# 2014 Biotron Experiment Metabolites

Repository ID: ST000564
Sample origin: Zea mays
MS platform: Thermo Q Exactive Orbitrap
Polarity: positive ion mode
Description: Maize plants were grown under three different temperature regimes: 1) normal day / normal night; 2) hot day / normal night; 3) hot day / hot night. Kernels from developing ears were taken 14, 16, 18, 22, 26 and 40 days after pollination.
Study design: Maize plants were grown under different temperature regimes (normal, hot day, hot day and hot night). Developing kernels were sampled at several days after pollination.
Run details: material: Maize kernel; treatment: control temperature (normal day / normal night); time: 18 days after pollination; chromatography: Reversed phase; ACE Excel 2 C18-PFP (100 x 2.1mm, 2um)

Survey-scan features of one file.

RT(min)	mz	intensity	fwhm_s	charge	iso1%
2.42	177.024	9.3e4	8	-	-
2.42	259.030	9.0e4	5	-	-
2.42	198.007	6.9e5	9	-	-
2.42	190.964	5.1e5	8	-	-
2.42	208.974	1.4e5	8	-	-
2.42	217.951	1.1e5	8	-	-
2.42	205.019	8.9e4	8	-	-
2.42	196.977	8.2e4	8	-	-
2.43	158.521	1.2e5	6	-	-
2.43	103.028	8.4e4	6	-	-
2.44	213.980	5.4e5	9	-	-
2.44	205.069	1.5e5	11	-	-
2.44	99.508	1.5e5	10	-	-
2.45	122.020	4.2e5	4	-	-
2.45	224.968	9.5e4	14	-	-
2.47	120.523	1.0e5	10	-	-
2.51	130.087	2.3e5	24	-	-
2.51	81.521	1.6e5	3	-	-
2.56	81.521	2.0e5	6	-	-
2.57	70.013	3.6e5	12	-	-
2.58	141.158	1.9e5	7	-	-
2.58	96.160	9.0e4	6	-	-
2.61	129.055	1.9e5	198	-	-
2.62	154.084	1.8e5	7	-	-
2.62	158.972	8.0e4	291	-	-
2.63	126.055	1.1e5	8	-	-
2.63	70.013	3.5e5	2	-	-
2.63	100.033	1.5e5	65	-	-
2.65	139.964	1.9e5	300	-	-
2.65	132.142	9.6e4	8	-	-
2.67	79.520	1.1e5	4	-	-
2.68	127.076	9.5e4	11	-	-
2.69	153.041	3.6e5	8	-	-
2.71	81.521	2.0e5	2	-	-
2.73	81.521	1.7e5	2	-	-
2.76	126.055	1.0e5	7	-	-
2.78	135.957	8.6e4	274	-	-
2.79	81.521	1.9e5	3	-	-
2.79	380.113	8.3e4	9	-	-
2.83	81.521	2.0e5	2	-	-
2.83	70.013	3.7e5	20	-	-
2.83	79.520	1.7e5	74	-	-
2.85	81.521	1.9e5	5	-	-
2.85	127.076	9.1e4	3	-	-
2.93	81.521	2.1e5	2	-	-
2.94	126.055	1.0e5	14	-	-
2.94	127.076	9.9e4	38	-	-
2.94	120.024	2.1e5	41	-	-
2.97	81.521	1.7e5	3	-	-
2.99	245.077	1.2e5	10	-	-
2.99	267.059	1.1e5	10	-	-
2.99	162.058	9.6e4	8	-	-
3.01	139.050	5.6e5	3	-	-
3.01	113.035	4.6e5	12	1	4
3.01	70.013	3.6e5	4	-	-
3.01	120.024	2.0e5	3	-	-
3.02	81.521	2.0e5	3	-	-
3.05	139.050	7.5e5	6	-	-
3.06	126.055	9.8e4	5	-	-
3.07	121.040	1.8e5	9	-	-
3.07	188.054	2.3e5	8	-	-
3.07	81.521	1.9e5	2	-	-
3.08	166.073	1.5e5	8	-	-
3.09	81.521	1.9e5	2	-	-
3.13	70.013	3.2e5	3	-	-
3.13	126.055	8.9e4	2	-	-
3.14	142.962	9.2e4	299	-	-
3.15	126.055	9.2e4	1	-	-
3.17	81.521	2.2e5	4	-	-
3.20	126.055	9.4e4	5	-	-
3.23	81.521	1.9e5	1	-	-
3.25	126.055	8.8e4	3	-	-
3.26	70.013	3.5e5	9	-	-
3.26	81.521	1.9e5	2	-	-
3.31	81.521	2.1e5	3	-	-
3.32	126.055	9.4e4	3	-	-
3.34	70.013	3.5e5	10	-	-
3.34	81.521	1.8e5	3	-	-
3.37	88.526	1.3e5	40	-	-
3.37	148.019	8.7e4	5	-	-
3.39	81.521	1.9e5	4	-	-
3.39	157.013	9.4e4	9	-	-
3.40	154.993	1.7e5	62	-	-
3.45	81.521	1.8e5	4	-	-
3.45	139.050	8.1e4	11	-	-
3.53	127.075	9.0e4	3	-	-
3.54	81.521	1.6e5	4	-	-
3.54	126.055	9.8e4	6	-	-
3.55	116.948	1.1e5	268	-	-
3.56	136.076	1.3e6	8	1	8
3.56	119.050	9.8e4	9	-	-
3.56	204.063	5.1e5	9	-	-
3.56	123.045	3.1e5	14	-	-
3.56	160.973	9.2e4	295	-	-
3.56	226.045	9.2e4	9	-	-
3.56	127.076	8.9e4	5	-	-
3.56	147.044	8.8e4	10	-	-
3.57	266.033	1.1e5	9	-	-
3.60	126.055	9.5e4	14	-	-
3.61	81.521	1.6e5	3	-	-
3.62	70.013	2.8e5	3	-	-
3.65	127.076	8.5e4	4	-	-
3.66	70.013	2.9e5	3	-	-
3.73	81.521	1.9e5	8	-	-
3.76	580.016	1.0e5	24	1	20
3.77	70.013	3.5e5	10	-	-
3.77	81.521	1.9e5	3	-	-
3.79	332.561	1.4e6	20	2	24
3.79	664.117	1.2e5	23	-	-
3.80	123.056	1.0e6	26	-	-
3.80	351.536	1.2e5	20	2	25
3.85	81.521	1.9e5	7	-	-
3.85	127.076	9.6e4	6	-	-
3.88	100.033	1.4e5	20	-	-
3.89	70.013	2.6e5	3	-	-
3.89	126.055	8.8e4	8	-	-
3.91	70.013	3.2e5	4	-	-
3.93	88.526	1.3e5	10	-	-
3.95	154.993	1.9e5	142	-	-
3.95	81.521	1.7e5	2	-	-
3.95	221.092	8.7e4	9	-	-
3.98	79.520	1.4e5	20	-	-
3.98	81.521	1.9e5	2	-	-
4.01	126.055	8.7e4	7	-	-
4.01	100.033	1.3e5	13	-	-
4.02	127.076	8.3e4	20	-	-
4.05	81.521	1.7e5	3	-	-
4.06	70.013	3.0e5	1	-	-
4.06	126.990	1.2e5	286	-	-
4.07	237.073	1.0e5	11	-	-
4.09	81.521	1.8e5	5	-	-
4.09	70.013	3.0e5	2	-	-
4.12	154.942	8.7e4	205	-	-
4.15	106.993	1.7e5	255	-	-
4.15	126.055	9.0e4	3	-	-
4.17	126.055	8.8e4	4	-	-
4.21	142.966	1.1e5	198	-	-
4.22	115.971	3.2e5	257	-	-
4.22	81.521	2.0e5	7	-	-
4.22	97.008	1.8e5	190	-	-
4.23	70.013	3.4e5	4	-	-
4.31	70.013	3.2e5	4	-	-
4.32	129.979	8.7e4	325	-	-
4.33	228.914	1.1e5	200	-	-
4.36	81.521	1.5e5	5	-	-
4.38	163.965	1.9e5	279	-	-
4.39	70.013	3.3e5	8	-	-
4.39	79.520	1.2e5	36	-	-
4.41	81.521	1.5e5	2	-	-
4.46	174.985	8.4e4	194	-	-
4.48	152.998	2.8e5	256	-	-
4.51	81.521	1.5e5	1	-	-
4.52	127.076	8.1e4	26	-	-
4.53	176.981	3.6e5	199	-	-
4.54	81.521	1.5e5	2	-	-
4.57	152.947	1.9e5	250	-	-
4.58	70.013	3.4e5	14	-	-
4.58	81.521	2.1e5	7	-	-
4.58	104.524	1.3e5	1	-	-
4.58	170.973	1.1e5	205	-	-
4.58	90.948	8.7e4	266	-	-
4.60	88.526	1.3e5	44	-	-
4.63	196.933	8.7e4	203	-	-
4.63	163.003	8.1e4	197	-	-
4.65	126.055	8.3e4	6	-	-
4.67	114.972	3.8e5	202	-	-
4.69	126.055	8.1e4	7	-	-
4.71	125.003	3.3e5	257	-	-
4.73	170.958	1.3e5	223	-	-
4.74	164.948	6.6e5	263	-	-
4.76	70.013	2.8e5	3	-	-
4.76	144.992	8.7e4	207	-	-
4.76	81.521	1.4e5	2	-	-
4.77	146.938	1.8e5	268	-	-
4.79	143.959	2.0e5	281	-	-
4.79	232.928	8.1e4	198	-	-
4.82	70.013	2.7e5	5	-	-
4.82	117.966	2.8e5	199	1	9
4.84	81.521	1.6e5	5	-	-
4.87	119.010	2.2e5	203	-	-
4.87	151.009	9.2e4	199	-	-
4.87	127.076	8.1e4	11	-	-
4.88	187.964	1.2e5	213	-	-
4.90	81.521	1.5e5	3	-	-
4.90	88.526	1.3e5	18	-	-
4.90	126.055	8.4e4	3	-	-
4.93	70.013	2.8e5	6	-	-
4.94	216.920	9.9e4	199	-	-
4.95	134.987	2.1e5	258	-	-
4.95	81.521	1.7e5	5	-	-
4.96	118.962	2.9e5	191	-	-
5.00	70.013	3.0e5	3	-	-
5.00	88.526	1.1e5	35	-	-
5.01	81.521	1.7e5	3	-	-
5.01	123.014	1.2e5	198	-	-
5.01	98.956	9.7e4	203	-	-
5.05	107.951	2.2e5	262	-	-
5.05	256.908	1.9e5	198	-	-
5.05	184.970	9.5e4	198	-	-
5.06	144.961	1.1e6	202	-	-
5.06	90.513	1.0e5	182	-	-
5.06	126.055	8.2e4	7	-	-
5.11	70.013	3.1e5	7	-	-
5.11	81.521	1.8e5	4	-	-
5.11	81.508	8.9e4	204	-	-
5.13	194.944	2.7e5	198	-	-
5.13	134.958	2.0e5	200	-	-
5.16	125.961	3.5e5	205	-	-
5.17	70.013	2.7e5	3	-	-
5.18	99.004	8.6e5	270	-	-
5.21	81.521	1.6e5	4	-	-
5.21	141.072	1.4e5	225	-	-
5.22	101.000	5.4e5	206	-	-
5.22	70.013	2.8e5	6	-	-
5.22	193.068	2.0e5	12	2	19
5.23	81.521	1.5e5	2	-	-
5.26	83.022	2.2e5	190	-	-
5.26	81.521	1.5e5	2	-	-
5.28	204.928	8.2e4	202	-	-
5.29	130.966	1.2e6	194	-	-
5.31	86.993	9.7e4	200	-	-
5.32	143.965	1.0e5	194	-	-
5.33	133.950	8.5e4	204	-	-
5.34	105.004	4.7e5	268	-	-
5.34	200.947	2.4e5	199	-	-
5.34	81.521	1.3e5	4	-	-
5.37	70.013	2.6e5	4	-	-
5.37	106.964	1.5e5	196	-	-
5.37	132.999	1.1e5	201	-	-
5.38	135.946	1.3e6	206	-	-
5.38	126.999	1.2e6	262	-	-
5.38	163.941	7.1e5	202	1	3
5.38	172.952	2.0e5	263	-	-
5.38	231.934	1.2e5	190	-	-
5.40	166.986	8.0e5	172	-	-
5.40	138.992	3.7e5	181	-	-
5.40	154.964	8.3e4	101	-	-
5.40	190.002	1.2e5	202	-	-
5.40	120.967	1.1e5	194	-	-
5.41	81.521	1.2e5	1	-	-
5.43	81.521	1.3e5	1	-	-
5.45	91.040	2.9e5	13	-	-
5.46	124.974	1.0e5	188	-	-
5.46	213.923	9.4e4	194	-	-
5.48	252.073	1.0e5	14	-	-
5.48	70.013	2.7e5	6	-	-
5.49	181.951	4.4e5	199	-	-
5.50	153.956	1.1e6	203	-	-
5.50	81.521	1.4e5	4	-	-
5.53	161.970	4.6e5	278	-	-
5.55	81.521	1.5e5	3	-	-
5.56	70.013	3.0e5	4	-	-
5.56	115.039	1.6e5	42	-	-
5.56	100.033	1.4e5	84	-	-
5.59	70.013	3.3e5	4	-	-
5.66	70.013	4.8e5	3	-	-
5.67	102.021	1.1e5	210	-	-
5.73	70.013	5.9e5	4	-	-
5.75	81.521	5.9e5	7	-	-
5.75	79.520	2.1e5	31	-	-
5.75	93.016	1.7e5	33	-	-
5.76	100.033	2.8e5	10	-	-
5.77	184.986	8.9e5	301	-	-
5.77	128.020	4.9e5	217	1	12
5.78	70.013	7.8e5	2	-	-
5.78	186.981	3.1e5	303	-	-
5.78	88.526	1.5e5	28	-	-
5.78	90.020	1.0e5	25	-	-
5.78	110.009	9.5e4	37	-	-
5.80	81.521	6.2e5	3	-	-
5.80	157.974	1.8e5	294	-	-
5.82	81.015	1.1e5	27	-	-
5.83	124.015	5.3e5	39	-	-
5.83	100.033	3.0e5	4	-	-
5.84	70.013	8.0e5	3	-	-
5.86	81.521	9.1e5	3	-	-
5.86	223.988	2.8e5	639	-	-
5.87	122.020	1.1e6	55	-	-
5.89	81.521	1.0e6	1	-	-
5.94	81.521	1.2e6	2	-	-
5.94	290.086	2.0e5	7	1	11
5.94	223.963	8.9e4	56	-	-
5.95	70.013	9.3e5	8	-	-
5.95	167.977	5.9e5	70	-	-
5.95	122.548	4.3e5	1	-	-
5.97	129.053	8.7e4	155	-	-
5.98	82.023	8.1e4	5	-	-
5.98	120.024	3.3e5	54	-	-
5.98	138.986	3.2e5	76	-	-
5.98	148.019	1.7e5	59	-	-
5.99	217.960	1.6e5	61	-	-
6.00	279.925	1.2e5	50	-	-
6.00	123.056	9.6e4	15	-	-
6.00	176.972	7.3e5	191	1	3
6.00	204.967	1.0e5	89	-	-
6.00	176.014	9.5e4	69	-	-
6.01	122.548	6.3e5	1	-	-
6.01	101.528	1.4e5	56	-	-
6.01	70.013	8.9e5	3	-	-
6.02	126.990	9.4e4	1	-	-
6.03	70.013	9.3e5	3	-	-
6.03	195.968	2.3e5	54	-	-
6.04	141.978	6.4e5	56	-	-
6.04	140.982	2.7e5	68	-	-
6.04	126.990	1.0e5	2	-	-
6.05	158.003	4.2e5	80	-	-
6.06	186.957	9.8e5	85	-	-
6.06	132.004	3.9e5	112	-	-
6.06	137.987	3.7e5	69	-	-
6.06	110.522	1.0e5	6	-	-
6.07	99.014	1.6e5	7	-	-
6.09	119.001	2.9e5	64	-	-
6.09	113.964	7.0e5	98	-	-
6.09	156.966	1.8e5	101	-	-
6.09	123.056	9.5e4	4	-	-
6.10	180.990	1.8e5	83	1	10
6.10	177.958	1.1e5	94	-	-
6.10	126.990	1.0e5	4	-	-
6.10	151.036	3.1e5	314	-	-
6.10	104.524	2.2e5	58	-	-
6.10	130.008	1.9e5	79	-	-
6.11	110.522	1.2e5	1	-	-
6.11	90.524	9.9e4	13	-	-
6.12	131.975	2.5e5	73	-	-
6.13	100.033	4.2e5	71	-	-
6.13	89.507	2.0e5	9	-	-
6.15	199.996	2.6e5	85	-	-
6.15	183.989	1.4e5	54	-	-
6.16	126.990	9.8e4	5	-	-
6.16	83.537	8.9e4	63	-	-
6.17	116.002	1.2e5	79	-	-
6.17	257.113	1.1e5	5	-	-
6.19	123.056	8.6e4	2	-	-
6.19	70.013	9.9e5	5	-	-
6.20	110.522	2.2e5	5	-	-
6.22	229.155	3.0e5	31	1	15
6.22	124.040	8.6e4	4	-	-
6.23	110.522	2.4e5	2	-	-
6.25	91.524	1.4e5	112	-	-
6.27	137.046	2.4e5	4	-	-
6.27	269.088	1.2e5	4	-	-
6.28	110.522	2.7e5	3	-	-
6.28	123.056	9.6e4	2	-	-
6.29	89.507	3.6e5	10	-	-
6.30	123.056	9.3e4	4	-	-
6.32	146.982	9.4e4	48	-	-
6.33	333.569	3.8e5	9	-	-
6.33	100.511	2.7e5	69	-	-
6.33	110.522	3.0e5	4	-	-
6.33	73.066	1.8e5	8	-	-
6.33	352.543	9.7e4	8	-	-
6.36	123.056	1.1e5	3	-	-
6.36	124.040	8.5e4	82	-	-
6.36	334.071	8.2e4	10	-	-
6.37	152.057	6.0e5	3	-	-
6.37	241.154	2.0e5	17	-	-
6.37	306.081	1.8e5	3	-	-
6.37	193.989	1.4e5	141	-	-
6.37	172.957	1.1e5	106	-	-
6.37	149.060	9.2e4	6	-	-
6.39	89.507	4.8e5	6	-	-
6.40	110.522	3.9e5	4	-	-
6.42	99.513	5.7e5	82	-	-
6.44	82.538	5.7e5	100	-	-
6.44	173.079	1.1e5	18	-	-
6.46	91.028	1.1e6	62	-	-
6.46	123.056	1.0e5	6	-	-
6.46	123.049	8.8e4	12	-	-
6.46	176.140	1.2e5	37	-	-
6.46	126.990	9.4e4	38	-	-
6.47	124.037	1.1e5	41	-	-
6.47	102.007	1.0e5	13	-	-
6.50	92.523	4.4e5	105	-	-
6.50	123.049	1.8e5	7	-	-
6.50	91.025	2.0e5	59	-	-
6.50	98.014	1.9e5	127	-	-
6.50	161.003	1.5e5	116	-	-
6.50	102.061	1.1e5	7	-	-
6.51	128.951	9.0e4	105	-	-
6.51	83.038	8.5e4	66	-	-
6.53	146.118	2.2e5	6	-	-
6.53	110.522	5.2e5	7	-	-
6.54	90.508	1.3e5	16	-	-
6.57	89.507	6.7e5	12	-	-
6.57	110.522	4.9e5	2	-	-
6.58	90.549	8.1e4	3	-	-
6.58	102.062	1.2e5	3	-	-
6.58	464.082	1.0e5	5	-	-
6.60	70.013	8.2e5	15	-	-
6.60	123.056	9.0e4	23	-	-
6.60	540.142	1.7e5	3	1	21
6.61	164.074	1.7e5	5	-	-
6.61	289.549	1.2e5	4	-	-
6.62	138.055	1.3e5	7	-	-
6.63	538.127	5.2e5	4	1	22
6.63	288.541	2.4e5	5	2	23
6.63	94.546	1.0e5	9	-	-
6.64	102.062	1.3e5	7	-	-
6.65	123.081	1.5e5	28	-	-
6.65	186.076	8.9e4	25	-	-
